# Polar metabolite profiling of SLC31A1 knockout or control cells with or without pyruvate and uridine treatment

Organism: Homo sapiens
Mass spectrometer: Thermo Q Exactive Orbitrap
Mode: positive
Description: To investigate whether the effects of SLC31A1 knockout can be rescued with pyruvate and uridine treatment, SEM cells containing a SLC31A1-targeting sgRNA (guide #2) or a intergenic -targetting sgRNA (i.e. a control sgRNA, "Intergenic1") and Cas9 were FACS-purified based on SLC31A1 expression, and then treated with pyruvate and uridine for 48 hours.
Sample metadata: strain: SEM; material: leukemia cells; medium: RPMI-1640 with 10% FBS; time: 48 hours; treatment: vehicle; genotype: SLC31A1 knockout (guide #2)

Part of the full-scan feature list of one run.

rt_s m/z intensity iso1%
57 182.190 1.1e5 -
88 884.538 1.2e5 -
88 385.273 1.1e5 -
89 909.542 1.7e5 66
89 577.517 1.7e5 44
89 336.325 1.1e5 -
89 339.288 1.1e5 -
89 928.587 8.1e4 -
89 834.524 7.0e4 -
91 885.361 3.6e5 54
91 814.555 3.5e5 53
91 625.515 2.2e5 47
91 930.603 1.7e5 -
91 869.365 1.7e5 53
91 605.550 1.6e5 49
91 885.542 1.6e5 75
91 932.618 1.4e5 -
91 901.339 1.4e5 -
91 100.509 1.4e5 -
91 876.552 1.3e5 73
91 886.396 1.1e5 -
91 810.522 9.0e4 -
91 577.308 7.3e4 -
91 280.263 6.4e4 -
92 880.583 4.1e5 47
92 778.566 4.0e5 58
92 776.549 3.8e5 56
92 918.367 3.1e5 63
92 676.296 2.9e5 -
92 882.597 2.9e5 58
92 691.307 2.7e5 -
92 684.197 2.5e5 59
92 721.502 2.0e5 -
92 81.504 1.7e5 -
92 90.176 1.7e5 -
92 603.533 1.6e5 -
92 774.535 1.5e5 64
92 536.504 1.5e5 -
92 695.353 1.5e5 -
92 672.270 1.4e5 -
92 637.301 1.3e5 -
92 943.413 1.3e5 -
92 878.565 1.1e5 -
92 449.148 1.1e5 -
92 87.839 1.0e5 -
92 80.502 1.0e5 -
92 628.191 9.8e4 -
94 742.533 3.3e5 63
94 831.568 3.2e5 -
94 722.506 2.8e5 33
94 366.372 2.5e5 -
94 87.175 2.4e5 -
94 84.507 2.4e5 -
94 884.609 2.3e5 -
94 520.509 1.9e5 -
94 446.992 1.8e5 -
94 781.586 1.6e5 -
94 702.534 1.6e5 -
94 610.180 1.6e5 49
94 658.289 1.5e5 -
94 554.173 1.4e5 -
94 371.100 1.3e5 -
94 85.505 1.1e5 -
94 818.565 1.0e5 -
94 83.617 1.0e5 -
94 85.170 9.7e4 -
94 758.213 9.2e4 -
94 693.323 8.4e4 -
94 463.130 8.0e4 -
95 87.623 3.7e5 -
95 742.570 3.5e5 50
95 716.518 3.0e5 72
95 466.174 2.6e5 -
95 738.539 2.4e5 -
95 424.362 2.2e5 -
95 275.112 2.1e5 -
95 85.394 1.9e5 -
95 820.580 1.9e5 61
95 824.647 1.7e5 57
95 392.253 1.7e5 -
95 728.517 1.6e5 66
95 556.439 1.6e5 -
95 92.732 1.6e5 -
95 85.398 1.2e5 -
95 779.534 1.1e5 -
95 690.501 1.1e5 -
95 81.169 1.0e5 -
95 338.341 9.8e4 -
95 85.393 6.5e4 -
96 86.951 3.9e5 -
96 822.596 3.4e5 54
96 90.177 2.9e5 -
96 327.007 2.7e5 -
96 512.415 2.6e5 -
96 89.953 2.6e5 -
96 468.388 2.4e5 -
96 825.615 2.2e5 53
96 308.279 2.0e5 -
96 279.159 1.9e5 -
96 87.734 1.9e5 -
96 470.067 1.8e5 -
96 87.063 1.8e5 -
96 84.731 1.8e5 -
96 328.320 1.7e5 -
96 92.956 1.7e5 -
96 415.210 1.6e5 -
96 89.840 1.5e5 -
96 502.041 1.5e5 -
96 886.623 1.5e5 -
96 84.283 1.4e5 -
96 740.554 1.4e5 -
96 352.320 1.3e5 -
96 714.538 1.2e5 -
96 88.288 1.2e5 -
96 433.330 1.1e5 -
96 846.592 1.1e5 -
96 293.174 1.1e5 -
96 86.950 9.3e4 -
96 190.145 9.1e4 -
96 82.727 9.0e4 -
96 449.348 8.9e4 -
96 92.844 8.8e4 -
96 702.502 8.7e4 -
96 82.955 8.4e4 -
96 313.321 8.4e4 -
96 712.521 8.4e4 -
96 350.326 8.1e4 -
96 452.394 7.9e4 -
96 81.617 7.3e4 -
98 773.617 3.8e5 -
98 190.050 3.2e5 -
98 84.396 3.2e5 -
98 87.175 3.0e5 -
98 87.397 2.9e5 -
98 864.637 2.9e5 59
98 387.192 2.5e5 -
98 824.611 2.3e5 -
98 81.392 2.1e5 -
98 313.143 2.1e5 -
98 368.263 2.1e5 -
98 277.200 2.0e5 -
98 401.206 1.9e5 -
98 184.069 1.9e5 -
98 78.503 1.8e5 -
98 457.303 1.7e5 -
98 692.516 1.7e5 -
98 438.378 1.6e5 -
98 306.125 1.5e5 -
98 678.464 1.5e5 -
98 82.951 1.4e5 -
98 90.290 1.4e5 -
98 664.525 1.4e5 -
98 764.551 1.4e5 -
98 778.531 1.4e5 -
98 482.404 1.3e5 -
98 305.268 1.2e5 -
98 644.490 1.2e5 -
98 81.170 1.1e5 -
98 79.840 1.1e5 -
98 885.613 1.1e5 -
98 526.432 1.1e5 -
98 90.064 1.0e5 -
98 614.479 1.0e5 -
98 409.279 1.0e5 -
98 844.644 1.0e5 -
98 394.351 9.6e4 -
98 299.161 9.3e4 -
98 300.289 9.3e4 -
98 90.401 8.3e4 -
98 87.846 7.8e4 -
98 82.731 6.8e4 -
99 87.623 4.2e5 -
99 678.500 3.7e5 36
99 530.288 2.6e5 -
99 329.004 2.5e5 -
99 291.253 1.9e5 -
99 730.569 1.9e5 -
99 294.227 1.8e5 -
99 125.000 1.4e5 -
99 717.586 1.4e5 -
99 600.467 1.3e5 -
99 343.187 1.3e5 -
99 322.294 1.1e5 -
99 277.237 1.1e5 -
99 255.123 1.1e5 -
99 432.236 9.2e4 -
99 294.263 8.1e4 -
101 760.649 2.4e5 44
101 293.196 2.4e5 -
101 650.436 2.0e5 -
101 786.668 1.8e5 -
101 755.533 1.8e5 -
101 296.206 1.6e5 -
101 81.618 1.2e5 -
101 251.200 1.0e5 -
101 572.333 1.0e5 -
101 237.185 8.5e4 -
101 281.139 7.0e4 -
101 175.148 7.0e4 -
102 689.553 2.7e5 -
